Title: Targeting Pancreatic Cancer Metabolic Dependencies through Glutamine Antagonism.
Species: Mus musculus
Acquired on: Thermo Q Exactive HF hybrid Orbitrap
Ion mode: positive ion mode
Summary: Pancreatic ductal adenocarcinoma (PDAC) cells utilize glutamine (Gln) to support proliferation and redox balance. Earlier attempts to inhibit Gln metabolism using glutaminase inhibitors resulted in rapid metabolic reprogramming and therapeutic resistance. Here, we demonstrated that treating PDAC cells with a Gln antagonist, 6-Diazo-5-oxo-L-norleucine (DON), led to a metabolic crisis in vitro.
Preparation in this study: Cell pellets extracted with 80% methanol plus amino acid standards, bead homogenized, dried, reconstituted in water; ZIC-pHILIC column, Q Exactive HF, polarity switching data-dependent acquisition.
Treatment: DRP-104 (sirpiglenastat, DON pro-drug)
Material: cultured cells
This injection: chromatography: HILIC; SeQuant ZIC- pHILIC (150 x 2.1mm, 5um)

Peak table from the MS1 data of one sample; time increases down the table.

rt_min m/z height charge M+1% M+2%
7.03 78.0022 6.9e4 - - -
7.03 78.0382 6.5e4 - - -
7.03 121.8950 5.2e4 - - -
7.03 138.0295 4.4e4 - - -
7.03 241.9916 4.3e4 - - -
7.03 176.9998 4.0e4 - - -
7.05 121.8922 1.9e5 - - -
7.05 121.9371 1.7e5 - - -
7.05 78.0135 1.7e5 - - -
7.05 121.9150 1.7e5 - - -
7.05 78.0369 1.5e5 - - -
7.05 137.5360 7.9e4 - - -
7.05 656.2507 6.1e4 - - -
7.05 160.0246 5.4e4 - - -
7.07 137.1034 1.8e5 - - -
7.07 136.5576 8.4e4 - - -
7.09 78.0238 1.2e5 - - -
7.09 240.1084 6.7e4 - - -
7.09 78.0168 4.2e4 - - -
7.09 186.2215 3.8e4 - - -
7.09 128.9536 3.8e4 - - -
7.12 121.9119 1.6e5 - - -
7.12 78.0350 1.4e5 - - -
7.12 78.0142 8.0e4 - - -
7.12 137.0659 6.4e4 - - -
7.12 137.0263 6.3e4 - - -
7.12 121.8679 5.4e4 - - -
7.12 137.0661 4.3e4 - - -
7.12 405.1984 4.0e4 - - -
7.12 289.6399 3.8e4 - - -
7.14 121.9335 1.1e5 - - -
7.14 218.0919 3.8e4 - - -
7.16 86.0606 1.2e5 - - -
7.16 78.0342 1.2e5 - - -
7.16 137.1037 9.1e4 - - -
7.16 125.1073 6.4e4 - - -
7.16 262.1645 4.9e4 - - -
7.18 137.0753 2.3e5 - - -
7.18 121.9104 1.4e5 - - -
7.18 121.8885 1.1e5 - - -
7.18 121.9319 9.8e4 - - -
7.18 78.0109 9.6e4 - - -
7.18 78.0458 5.7e4 - - -
7.20 228.0975 4.1e4 - - -
7.22 275.1566 1.1e5 - - -
7.22 211.3682 4.3e4 - - -
7.26 81.0453 1.3e5 - - -
7.26 174.0761 6.4e4 - - -
7.26 129.0659 4.1e4 - - -
7.29 121.9325 1.1e5 - - -
7.29 487.6463 6.8e4 - - -
7.29 193.0946 4.0e4 - - -
7.31 194.0843 1.9e5 - - -
7.31 228.0979 5.1e4 - - -
7.31 461.1369 5.1e4 - - -
7.31 173.1284 4.8e4 - - -
7.31 252.0485 3.9e4 - - -
7.33 78.0346 1.1e5 - - -
7.33 210.0957 5.4e4 - - -
7.35 132.1291 1.3e5 - - -
7.35 94.0655 1.1e5 - - -
7.35 183.0876 8.6e4 - - -
7.35 212.8282 6.1e4 - - -
7.35 146.0598 4.9e4 - - -
7.35 521.3278 3.9e4 - - -
7.37 78.0133 1.2e5 - - -
7.37 78.0363 1.0e5 - - -
7.39 192.0654 2.0e5 1 11 -
7.39 91.1074 1.8e5 - - -
7.39 121.9351 1.3e5 - - -
7.39 78.0237 8.9e4 - - -
7.39 241.1542 7.7e4 - - -
7.39 387.1527 5.9e4 - - -
7.39 221.0913 5.6e4 - - -
7.39 514.3103 5.6e4 - - -
7.39 231.0735 5.5e4 - - -
7.39 132.1569 3.8e4 - - -
7.41 212.0383 2.4e5 1 13 -
7.41 121.9128 1.5e5 - - -
7.41 132.0740 1.5e5 - - -
7.41 78.0350 1.2e5 - - -
7.41 78.0121 1.1e5 - - -
7.41 88.0761 1.0e5 - - -
7.41 136.0757 8.5e4 - - -
7.41 176.0658 7.7e4 - - -
7.41 139.0890 6.3e4 - - -
7.41 251.0538 6.2e4 - - -
7.43 78.0342 1.3e5 - - -
7.43 121.9327 1.1e5 - - -
7.43 78.0227 1.0e5 - - -
7.43 217.0679 8.7e4 - - -
7.43 212.0636 4.5e4 - - -
7.43 422.1827 3.7e4 - - -
7.43 141.1233 3.6e4 - - -
7.45 132.0750 9.6e4 - - -
7.45 139.1492 4.6e4 - - -
7.45 134.1084 3.9e4 - - -
7.45 132.0473 3.6e4 - - -
7.47 178.1073 8.3e4 - - -
7.47 211.9840 6.5e4 - - -
7.49 121.9128 1.6e5 - - -
7.49 78.0349 1.2e5 - - -
7.49 219.0972 3.6e4 - - -
7.52 212.1491 1.7e5 - - -
7.52 121.9138 1.4e5 - - -
7.52 78.0244 7.7e4 - - -
7.52 212.1264 4.3e4 - - -
7.56 137.0738 1.3e5 - - -
7.56 78.0114 1.2e5 - - -
7.56 78.0336 1.0e5 - - -
7.56 313.0508 5.6e4 - - -
7.56 121.9552 5.2e4 - - -
7.59 212.0389 2.3e5 - - -
7.59 359.1024 2.0e5 - - -
7.59 121.9099 1.8e5 - - -
7.59 121.9321 1.5e5 - - -
7.59 78.0232 1.1e5 - - -
7.59 124.0870 7.2e4 - - -
7.59 212.2062 6.8e4 - - -
7.59 110.0714 6.7e4 - - -
7.61 121.9329 1.5e5 - - -
7.61 332.0953 8.3e4 - - -
7.61 136.9884 8.2e4 - - -
7.61 136.6681 5.2e4 - - -
7.61 112.1122 4.3e4 - - -
7.63 119.0353 2.1e5 - - -
7.63 137.0153 2.1e5 1 13 -
7.63 121.9109 2.0e5 - - -
7.63 121.8888 1.6e5 - - -
7.63 78.0342 1.3e5 - - -
7.63 480.1741 1.3e5 - - -
7.63 78.0228 1.2e5 - - -
7.63 271.0914 7.5e4 - - -
7.63 78.0460 6.1e4 - - -
7.63 193.1334 6.0e4 - - -
7.63 121.9217 4.6e4 - - -
7.63 187.1267 4.4e4 - - -
7.63 137.4248 4.2e4 - - -
7.63 820.6407 3.7e4 - - -
7.65 78.0112 1.3e5 - - -
7.65 136.0638 1.3e5 - - -
7.65 130.0229 4.0e4 - - -
7.65 78.0397 4.0e4 - - -
7.65 115.1231 3.7e4 - - -
7.65 256.2628 3.7e4 - - -
7.67 121.9127 2.3e5 - - -
7.67 139.0500 2.0e5 - - -
7.67 78.0351 1.7e5 - - -
7.67 78.0123 1.5e5 - - -
7.67 78.0236 1.4e5 - - -
7.67 136.6665 1.0e5 - - -
7.67 137.4262 7.8e4 - - -
7.67 137.3947 7.4e4 - - -
7.67 137.0286 6.9e4 - - -
7.67 93.0451 6.3e4 - - -
7.67 137.0245 5.7e4 - - -
7.67 137.0231 5.4e4 - - -
7.67 89.0554 4.2e4 - - -
7.67 280.2627 3.9e4 - - -
7.67 424.1849 3.7e4 - - -
7.69 575.1226 1.5e5 1 31 -
7.69 171.0763 1.3e5 - - -
7.69 487.6525 1.3e5 - - -
7.69 139.0523 9.3e4 - - -
7.69 270.0840 9.2e4 - - -
7.69 78.0462 7.9e4 - - -
7.69 78.0001 7.7e4 - - -
7.69 94.0404 7.5e4 - - -
7.69 162.0759 6.0e4 - - -
7.69 178.0721 5.8e4 - - -
7.69 653.3220 4.1e4 - - -
7.71 144.0654 2.7e5 - - -
7.71 121.9115 2.4e5 - - -
7.71 121.9337 1.9e5 - - -
7.71 78.0116 1.8e5 - - -
7.71 121.9556 6.9e4 - - -
7.71 121.8671 6.2e4 - - -
7.71 292.0661 4.3e4 - - -
7.74 136.0638 1.5e5 - - -
7.74 78.0336 1.3e5 - - -
7.74 78.0234 1.2e5 - - -
7.74 132.1289 1.1e5 - - -
7.74 136.6980 8.4e4 - - -
7.74 86.1111 7.9e4 - - -
7.74 760.6179 6.7e4 - - -
7.74 121.9214 5.8e4 - - -
7.74 78.0305 5.7e4 - - -
7.74 121.8786 4.8e4 - - -
7.74 487.4707 4.4e4 - - -
7.74 121.9056 4.4e4 - - -
7.74 195.1225 4.0e4 - - -
7.74 121.8950 3.6e4 - - -
7.76 121.9147 1.9e5 - - -
7.76 213.1226 1.9e5 - - -
7.76 121.8921 1.5e5 - - -
7.76 136.9872 1.4e5 - - -
7.76 78.0135 1.3e5 - - -
7.76 78.0253 1.1e5 - - -
7.76 80.0501 8.9e4 - - -
7.76 120.0810 8.2e4 - - -
7.76 336.3251 4.9e4 - - -
7.76 141.0658 3.7e4 - - -
7.76 198.1235 3.7e4 - - -
7.78 78.0461 7.0e4 - - -
7.78 309.0411 6.9e4 - - -
7.78 561.1546 6.7e4 - - -
7.78 745.4179 6.7e4 - - -
7.78 373.0606 5.7e4 - - -
7.78 137.0660 5.0e4 - - -
7.78 487.8302 4.6e4 - - -
7.78 136.5574 4.5e4 - - -
7.78 137.5364 3.9e4 - - -
7.78 77.9893 3.7e4 - - -
7.81 121.9124 2.4e5 - - -
7.81 121.8904 1.5e5 - - -
7.81 74.0873 1.4e5 - - -
7.81 121.9202 6.7e4 - - -
7.81 250.1014 6.4e4 - - -
7.81 376.0464 5.7e4 - - -
7.81 722.5937 4.4e4 - - -
7.81 531.4060 4.2e4 - - -
7.81 487.8351 4.1e4 - - -
7.81 199.1802 4.0e4 - - -
7.81 130.0766 4.0e4 - - -
7.81 403.2073 4.0e4 - - -
7.81 121.9252 3.7e4 - - -
7.83 121.8894 1.8e5 - - -
7.83 137.0180 1.4e5 - - -
7.83 400.1813 1.3e5 - - -
7.83 366.1858 1.3e5 - - -
7.83 133.0989 1.2e5 - - -
7.83 78.0467 7.7e4 - - -
7.83 407.1981 6.3e4 - - -
7.83 78.0298 6.3e4 - - -
7.83 373.2126 4.8e4 - - -
7.83 578.2721 4.4e4 - - -
7.83 211.3680 4.3e4 - - -
7.83 244.1902 4.2e4 - - -
7.83 82.0523 3.8e4 - - -
7.85 121.9135 1.5e5 - - -
7.85 514.3106 4.7e4 - - -
7.87 91.1074 2.6e5 - - -
7.87 103.0505 1.7e5 - - -
7.87 121.9342 1.7e5 - - -
7.87 78.0352 1.4e5 - - -
7.87 127.0727 5.8e4 - - -
7.87 91.1138 3.8e4 - - -
7.89 78.0124 1.4e5 - - -
7.89 235.0918 1.0e5 - - -
7.89 86.0827 8.3e4 - - -
7.89 79.0423 6.5e4 - - -
7.89 78.0010 5.7e4 - - -
7.89 212.1259 4.9e4 - - -
7.89 92.1269 3.6e4 - - -
7.91 78.0350 1.4e5 - - -
7.91 88.0761 1.3e5 - - -
7.91 121.9571 6.0e4 - - -
7.91 121.8684 5.7e4 - - -
7.91 139.0897 5.4e4 - - -
7.91 139.1490 4.6e4 - - -
7.93 257.0738 1.7e5 - - -
7.93 78.0237 1.1e5 - - -
7.93 132.0750 1.1e5 - - -
7.93 273.0475 7.3e4 - - -
7.93 139.0978 5.8e4 - - -
7.93 373.2032 4.7e4 - - -
7.95 78.0130 1.2e5 - - -
7.95 78.0245 9.5e4 - - -
7.95 228.1954 9.1e4 - - -
7.95 211.4256 7.2e4 - - -
7.95 212.7672 6.7e4 - - -
7.95 211.9823 6.5e4 - - -
7.95 78.0013 5.8e4 - - -
7.95 473.1761 5.7e4 - - -
7.95 319.0536 4.7e4 - - -
7.95 211.1553 4.2e4 - - -
7.98 278.6120 6.2e4 - - -
8.00 121.9367 1.2e5 - - -
8.00 78.0250 9.4e4 - - -
8.00 417.2441 8.1e4 - - -
8.00 151.0559 4.0e4 - - -
8.02 212.1510 2.2e5 - - -
8.02 78.0367 1.1e5 - - -
8.02 147.9838 6.1e4 - - -
8.02 340.7071 4.7e4 - - -
8.02 129.1046 3.9e4 - - -
8.02 228.1227 3.6e4 - - -
8.04 212.0394 2.3e5 - - -
8.04 194.0844 2.0e5 - - -
8.04 121.9364 1.3e5 - - -
8.04 78.0141 1.1e5 - - -
8.04 211.9837 6.7e4 - - -
8.04 121.9586 4.1e4 - - -
8.04 214.2522 3.6e4 - - -
8.07 189.0868 7.8e4 - - -
8.07 136.0617 7.0e4 - - -
8.07 280.1386 5.4e4 - - -
8.07 78.0481 4.9e4 - - -
8.07 212.8253 3.9e4 - - -
8.09 87.0268 2.0e5 - - -
8.09 118.0653 1.5e5 - - -
8.09 157.0714 1.5e5 - - -
8.09 78.0370 1.2e5 - - -
8.09 121.8923 1.2e5 - - -
8.09 155.0749 1.1e5 - - -
8.09 151.0577 8.2e4 - - -
8.09 78.0259 7.6e4 - - -
8.09 108.0602 6.7e4 - - -
8.09 249.0604 5.6e4 - - -
8.09 89.0423 5.2e4 - - -
8.09 193.1335 4.9e4 - - -
8.09 78.0027 4.8e4 - - -
8.09 405.1086 4.2e4 - - -
8.09 134.0311 4.1e4 - - -
8.09 176.0376 3.9e4 - - -
8.09 243.0525 3.8e4 - - -
8.09 411.1225 3.7e4 - - -
8.12 146.0599 2.8e5 - - -
8.12 91.0402 2.6e5 - - -
8.12 212.1514 2.3e5 1 8 -
8.12 227.0786 1.6e5 - - -
8.12 121.8918 1.3e5 - - -
8.12 159.0915 1.2e5 - - -
8.12 164.0917 9.2e4 - - -
8.12 83.0610 7.6e4 - - -
8.12 170.0600 4.8e4 - - -
8.12 198.1236 4.1e4 - - -
8.12 159.0762 3.9e4 - - -
8.12 91.0547 3.8e4 - - -
8.12 205.0818 3.7e4 - - -
8.12 160.0968 3.7e4 - - -
8.15 78.0135 1.2e5 - - -
8.15 487.6614 7.1e4 - - -
8.15 200.0359 7.0e4 - - -
8.15 194.0219 6.8e4 - - -
8.15 150.0270 4.1e4 - - -
8.15 236.0807 4.1e4 - - -
8.15 121.8702 3.6e4 - - -
8.17 121.9137 1.6e5 - - -
8.17 187.0712 1.5e5 - - -
8.17 144.0807 1.1e5 - - -
8.17 156.0360 9.7e4 - - -
8.17 78.0250 7.8e4 - - -
8.17 212.2074 7.1e4 - - -
8.17 132.0809 7.0e4 - - -
8.17 150.0246 6.8e4 - - -
8.17 78.0478 5.1e4 - - -
8.17 143.0814 4.1e4 - - -
8.17 416.1837 4.0e4 - - -
8.19 121.9349 1.1e5 - - -
8.19 111.0593 7.4e4 - - -
8.21 148.0603 1.3e5 - - -
8.21 211.3653 7.5e4 - - -
8.21 212.8282 7.4e4 - - -
8.21 156.0374 7.3e4 - - -
8.21 258.1080 5.9e4 - - -
8.21 150.0259 4.5e4 - - -
8.23 121.9366 9.1e4 - - -
8.23 78.0145 8.6e4 - - -
8.23 78.0370 7.9e4 - - -
8.23 227.0639 3.9e4 - - -
8.25 129.1023 1.1e5 - - -
8.25 193.1336 5.6e4 - - -
8.25 212.1265 4.1e4 - - -
8.27 106.0502 1.1e5 - - -
8.27 252.0482 5.3e4 - - -
8.27 84.0814 4.9e4 - - -
8.27 367.1965 4.1e4 - - -
8.29 78.0141 5.5e4 - - -
8.32 423.1811 2.2e5 1 17 -
8.32 212.1491 1.3e5 - - -
8.32 121.9144 1.0e5 - - -
8.32 284.1596 4.1e4 - - -
8.32 211.1566 3.6e4 - - -
8.34 261.1438 9.6e4 - - -
8.34 461.1369 6.8e4 - - -
8.36 236.0725 2.3e5 - - -
8.36 204.0867 1.7e5 - - -
8.36 145.9854 1.4e5 - - -
8.36 172.0714 1.2e5 - - -
8.36 748.6189 5.9e4 - - -
8.36 222.0970 4.1e4 - - -
8.38 186.0761 9.0e4 - - -
8.38 227.1136 4.8e4 - - -
8.40 455.1790 1.8e5 1 21 -
8.40 244.0788 1.2e5 - - -
8.40 447.1591 7.1e4 - - -
8.40 282.0477 4.7e4 - - -
8.42 138.0547 1.4e5 - - -
8.42 121.9125 9.9e4 - - -
8.42 128.9535 7.6e4 - - -
8.42 156.0765 6.6e4 - - -
8.42 166.9749 3.9e4 - - -
8.45 222.0971 4.0e4 - - -
8.45 78.0485 3.8e4 - - -
8.47 121.9155 1.2e5 - - -
8.47 121.9380 9.4e4 - - -
8.47 78.0144 9.1e4 - - -
8.47 98.0778 9.1e4 - - -
8.47 487.1767 8.3e4 - - -
